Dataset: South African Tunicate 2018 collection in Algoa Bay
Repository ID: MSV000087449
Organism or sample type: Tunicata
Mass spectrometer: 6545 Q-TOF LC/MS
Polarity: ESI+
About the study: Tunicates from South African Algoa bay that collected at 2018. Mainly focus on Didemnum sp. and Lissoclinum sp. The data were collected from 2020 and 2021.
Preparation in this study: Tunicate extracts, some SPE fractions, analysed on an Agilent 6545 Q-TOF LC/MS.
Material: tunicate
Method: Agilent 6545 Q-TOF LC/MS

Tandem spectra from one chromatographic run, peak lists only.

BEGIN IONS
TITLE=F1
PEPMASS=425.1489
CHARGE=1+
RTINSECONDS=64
133.085 3
179.035 3
207.101 2
209.077 2
222.140 4
237.146 3
326.086 3
329.096 4
380.869 2
425.149 100
END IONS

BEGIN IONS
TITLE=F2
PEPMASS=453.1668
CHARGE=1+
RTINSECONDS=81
415.567 8
453.166 100
END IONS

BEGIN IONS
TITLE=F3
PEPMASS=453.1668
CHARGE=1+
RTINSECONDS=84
64.977 100
128.870 32
287.782 19
END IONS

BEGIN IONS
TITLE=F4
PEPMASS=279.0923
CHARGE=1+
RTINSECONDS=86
55.053 8
189.865 7
190.867 6
201.044 39
279.095 100
END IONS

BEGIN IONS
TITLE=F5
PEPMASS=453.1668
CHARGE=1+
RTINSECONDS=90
160.085 9
267.030 13
391.828 19
407.789 20
453.162 100
END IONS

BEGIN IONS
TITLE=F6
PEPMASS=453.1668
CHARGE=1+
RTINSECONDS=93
177.110 5
183.975 9
208.974 38
221.136 19
296.878 9
353.161 6
359.871 21
363.785 12
375.177 9
383.117 13
435.327 25
453.170 100
END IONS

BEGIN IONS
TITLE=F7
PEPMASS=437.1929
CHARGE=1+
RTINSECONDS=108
212.150 100
239.053 46
252.841 6
437.189 79
END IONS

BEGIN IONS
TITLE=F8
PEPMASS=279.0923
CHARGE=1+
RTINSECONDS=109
107.084 4
135.083 4
150.074 3
186.993 11
189.869 17
201.046 45
207.879 3
210.847 3
211.095 11
218.888 9
233.855 3
263.838 2
279.090 100
END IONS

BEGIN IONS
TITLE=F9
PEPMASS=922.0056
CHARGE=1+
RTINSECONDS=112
677.961 3
796.142 4
922.008 100
END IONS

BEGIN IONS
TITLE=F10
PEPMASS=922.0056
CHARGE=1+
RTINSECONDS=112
319.936 8
321.922 3
453.948 22
680.397 3
740.666 3
789.995 8
922.004 100
END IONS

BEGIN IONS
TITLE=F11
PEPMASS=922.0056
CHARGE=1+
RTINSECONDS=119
321.928 3
739.967 9
922.005 100
END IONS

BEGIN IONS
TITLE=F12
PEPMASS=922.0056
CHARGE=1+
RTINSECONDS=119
73.008 31
90.013 25
153.000 5
236.961 15
341.938 10
431.959 2
433.942 2
453.946 9
473.963 7
545.960 21
563.966 17
565.951 8
566.951 5
677.974 20
678.957 4
789.989 36
792.979 2
807.992 8
922.009 100
END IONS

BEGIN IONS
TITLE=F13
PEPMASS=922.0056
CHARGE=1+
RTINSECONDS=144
250.911 9
451.955 3
499.087 10
545.950 4
613.337 2
722.632 14
722.694 1
783.899 5
789.986 3
922.007 100
END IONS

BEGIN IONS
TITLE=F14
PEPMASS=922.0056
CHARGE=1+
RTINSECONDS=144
135.974 13
187.945 20
246.920 14
312.094 6
320.916 12
384.948 5
413.939 6
453.960 1
454.954 2
545.948 13
565.967 1
566.100 10
640.685 2
676.000 3
677.978 11
678.549 1
789.989 20
791.000 12
791.938 2
922.008 100
END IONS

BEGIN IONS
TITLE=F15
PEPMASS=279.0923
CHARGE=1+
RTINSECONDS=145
109.064 18
146.941 20
189.867 7
190.867 3
201.046 21
202.048 5
212.071 27
224.106 17
279.091 100
END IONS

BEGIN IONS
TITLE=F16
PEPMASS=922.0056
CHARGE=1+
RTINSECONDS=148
454.433 4
455.387 7
789.988 6
799.872 3
905.140 7
906.408 3
922.005 100
END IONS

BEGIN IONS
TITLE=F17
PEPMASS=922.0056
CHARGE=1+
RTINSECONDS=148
348.894 5
649.981 5
675.972 15
677.980 16
789.986 35
790.983 3
814.870 4
922.006 100
END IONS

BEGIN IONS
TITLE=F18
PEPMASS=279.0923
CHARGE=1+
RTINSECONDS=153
107.084 15
158.094 12
195.115 31
198.925 19
201.043 19
201.881 6
207.878 18
242.912 2
264.230 15
279.091 100
END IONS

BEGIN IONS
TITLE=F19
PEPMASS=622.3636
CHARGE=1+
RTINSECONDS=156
89.059 49
103.038 54
133.085 100
341.071 25
391.909 83
426.799 92
END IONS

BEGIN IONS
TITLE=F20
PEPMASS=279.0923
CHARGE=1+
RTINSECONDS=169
193.888 18
201.047 36
206.109 8
279.091 100
END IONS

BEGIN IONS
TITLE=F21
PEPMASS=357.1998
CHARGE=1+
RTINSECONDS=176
89.058 63
164.918 100
206.054 12
209.134 12
217.120 23
259.118 10
270.276 49
275.196 63
311.201 34
318.192 8
END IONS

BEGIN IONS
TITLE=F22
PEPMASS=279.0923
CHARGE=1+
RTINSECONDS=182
167.069 8
189.867 24
201.043 12
201.175 2
202.047 5
203.052 17
225.092 15
279.091 100
END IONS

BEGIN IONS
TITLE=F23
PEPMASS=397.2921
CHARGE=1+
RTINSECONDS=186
84.960 19
103.078 10
177.116 12
226.178 33
313.284 45
342.851 10
351.158 35
397.293 100
END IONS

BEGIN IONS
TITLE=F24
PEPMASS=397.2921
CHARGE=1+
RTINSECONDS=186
73.028 100
93.068 10
107.048 90
123.004 100
203.806 42
END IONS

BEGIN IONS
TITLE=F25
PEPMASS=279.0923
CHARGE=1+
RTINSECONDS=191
122.104 4
201.045 38
202.046 5
225.162 7
253.019 9
263.089 4
279.091 100
END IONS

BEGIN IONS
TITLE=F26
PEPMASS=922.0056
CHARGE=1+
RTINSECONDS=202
902.583 9
922.006 100
END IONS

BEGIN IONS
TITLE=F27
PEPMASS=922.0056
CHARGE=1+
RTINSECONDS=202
248.927 24
248.999 4
250.861 9
250.922 26
321.933 13
343.924 6
411.942 23
411.971 3
565.952 28
592.705 6
655.975 3
657.961 6
677.972 48
789.989 74
808.003 18
922.013 100
END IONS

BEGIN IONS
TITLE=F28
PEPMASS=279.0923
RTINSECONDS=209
145.072 25
201.044 54
202.049 30
279.091 100
END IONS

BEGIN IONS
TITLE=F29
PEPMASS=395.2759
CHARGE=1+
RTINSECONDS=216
119.087 3
305.265 7
337.149 1
395.275 100
END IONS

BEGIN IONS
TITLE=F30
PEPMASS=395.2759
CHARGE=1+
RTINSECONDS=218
85.101 7
256.782 10
279.205 4
315.164 2
349.908 8
395.276 100
END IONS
